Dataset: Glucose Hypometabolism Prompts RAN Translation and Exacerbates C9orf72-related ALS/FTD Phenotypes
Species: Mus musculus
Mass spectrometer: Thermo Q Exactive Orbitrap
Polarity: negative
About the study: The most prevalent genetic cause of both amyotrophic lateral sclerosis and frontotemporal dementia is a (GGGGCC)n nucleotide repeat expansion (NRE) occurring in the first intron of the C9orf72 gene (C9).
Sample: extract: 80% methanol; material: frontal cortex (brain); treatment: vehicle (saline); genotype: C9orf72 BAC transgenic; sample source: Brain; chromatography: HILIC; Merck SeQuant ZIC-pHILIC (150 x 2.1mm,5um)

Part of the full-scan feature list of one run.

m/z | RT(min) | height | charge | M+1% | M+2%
193.072 | 6.54 | 5.4e4 | - | - | -
220.029 | 6.54 | 4.2e4 | - | - | -
246.981 | 6.54 | 3.7e4 | - | - | -
223.020 | 6.56 | 9.1e4 | - | - | -
187.109 | 6.56 | 4.1e4 | - | - | -
119.031 | 6.56 | 2.9e4 | - | - | -
222.030 | 6.56 | 2.8e4 | - | - | -
300.110 | 6.56 | 2.6e4 | - | - | -
249.049 | 6.56 | 2.4e4 | - | - | -
246.075 | 6.58 | 2.2e5 | 1 | 13 | -
162.023 | 6.58 | 1.5e5 | - | - | -
181.009 | 6.58 | 6.0e4 | - | - | -
128.031 | 6.58 | 2.3e4 | - | - | -
115.040 | 6.60 | 3.3e5 | - | - | -
147.045 | 6.60 | 1.5e5 | 1 | 11 | -
351.133 | 6.60 | 7.9e4 | 1 | 19 | -
260.059 | 6.60 | 5.6e4 | - | - | -
165.069 | 6.60 | 3.5e4 | - | - | -
328.078 | 6.60 | 3.4e4 | - | - | -
213.017 | 6.60 | 2.5e4 | - | - | -
158.046 | 6.62 | 1.0e5 | - | - | -
105.019 | 6.62 | 9.9e4 | - | - | -
135.066 | 6.62 | 6.5e4 | - | - | -
132.982 | 6.62 | 4.2e4 | - | - | -
195.087 | 6.62 | 4.2e4 | - | - | -
188.093 | 6.62 | 2.3e4 | - | - | -
204.064 | 6.64 | 3.1e4 | - | - | -
164.081 | 6.64 | 2.6e4 | - | - | -
338.088 | 6.66 | 4.1e4 | - | - | -
352.105 | 6.66 | 3.2e4 | - | - | -
235.072 | 6.66 | 2.4e4 | - | - | -
164.018 | 6.66 | 2.1e4 | - | - | -
252.088 | 6.69 | 4.1e4 | - | - | -
141.022 | 6.69 | 2.5e4 | - | - | -
338.037 | 6.71 | 9.8e4 | - | - | -
299.006 | 6.71 | 4.7e4 | - | - | -
356.099 | 6.71 | 4.5e4 | - | - | -
305.023 | 6.71 | 3.2e4 | - | - | -
130.080 | 6.71 | 2.4e4 | - | - | -
258.055 | 6.73 | 6.8e4 | - | - | -
317.148 | 6.73 | 3.8e4 | - | - | -
159.030 | 6.73 | 3.4e4 | - | - | -
167.046 | 6.73 | 3.2e4 | - | - | -
139.007 | 6.73 | 3.0e4 | - | - | -
201.088 | 6.73 | 2.3e4 | - | - | -
130.082 | 6.75 | 8.5e4 | - | - | -
218.140 | 6.75 | 4.7e4 | - | - | -
128.030 | 6.75 | 2.4e4 | - | - | -
158.119 | 6.77 | 2.8e5 | 1 | 9 | -
202.108 | 6.77 | 1.7e5 | 1 | 8 | -
130.051 | 6.77 | 1.2e5 | - | - | -
262.130 | 6.77 | 1.2e5 | - | - | -
344.133 | 6.77 | 6.9e4 | - | - | -
125.900 | 6.77 | 3.2e4 | - | - | -
222.077 | 6.77 | 3.0e4 | - | - | -
103.004 | 6.77 | 2.9e4 | - | - | -
330.997 | 6.77 | 2.8e4 | - | - | -
208.935 | 6.79 | 1.8e5 | - | - | -
235.954 | 6.79 | 1.1e5 | - | - | -
304.053 | 6.79 | 7.9e4 | - | - | -
226.075 | 6.79 | 7.0e4 | - | - | -
210.932 | 6.79 | 6.9e4 | - | - | -
283.164 | 6.79 | 4.3e4 | - | - | -
322.114 | 6.79 | 3.1e4 | - | - | -
124.007 | 6.79 | 3.0e4 | - | - | -
253.019 | 6.79 | 2.9e4 | - | - | -
304.104 | 6.79 | 2.9e4 | - | - | -
272.098 | 6.79 | 2.9e4 | - | - | -
284.111 | 6.79 | 2.4e4 | - | - | -
288.076 | 6.79 | 2.4e4 | - | - | -
212.090 | 6.81 | 2.0e5 | 1 | 11 | -
154.947 | 6.81 | 2.9e4 | - | - | -
141.011 | 6.81 | 2.8e4 | - | - | -
125.047 | 6.81 | 2.3e4 | - | - | -
200.002 | 6.81 | 2.1e4 | - | - | -
170.833 | 6.85 | 4.5e4 | - | - | -
153.019 | 6.85 | 4.1e4 | - | - | -
552.193 | 6.85 | 2.6e4 | - | - | -
172.830 | 6.85 | 2.5e4 | - | - | -
194.906 | 6.87 | 2.2e5 | - | - | -
325.107 | 6.87 | 8.6e4 | - | - | -
195.906 | 6.87 | 2.9e4 | - | - | -
174.955 | 6.87 | 2.3e4 | - | - | -
189.034 | 6.89 | 1.2e5 | - | - | -
160.061 | 6.89 | 9.2e4 | - | - | -
173.957 | 6.89 | 3.6e4 | - | - | -
470.189 | 6.89 | 3.4e4 | - | - | -
116.929 | 6.91 | 8.4e4 | - | - | -
215.104 | 6.91 | 5.1e4 | - | - | -
372.971 | 6.91 | 4.8e4 | - | - | -
425.112 | 6.91 | 4.5e4 | - | - | -
116.072 | 6.93 | 3.6e5 | - | - | -
175.061 | 6.93 | 6.7e4 | - | - | -
83.025 | 6.93 | 5.2e4 | - | - | -
159.103 | 6.93 | 2.5e4 | - | - | -
640.143 | 6.93 | 2.3e4 | - | - | -
218.013 | 6.93 | 2.2e4 | - | - | -
132.012 | 6.95 | 2.9e5 | - | - | -
176.093 | 6.95 | 1.6e5 | - | - | -
573.110 | 6.95 | 5.5e4 | 1 | 31 | -
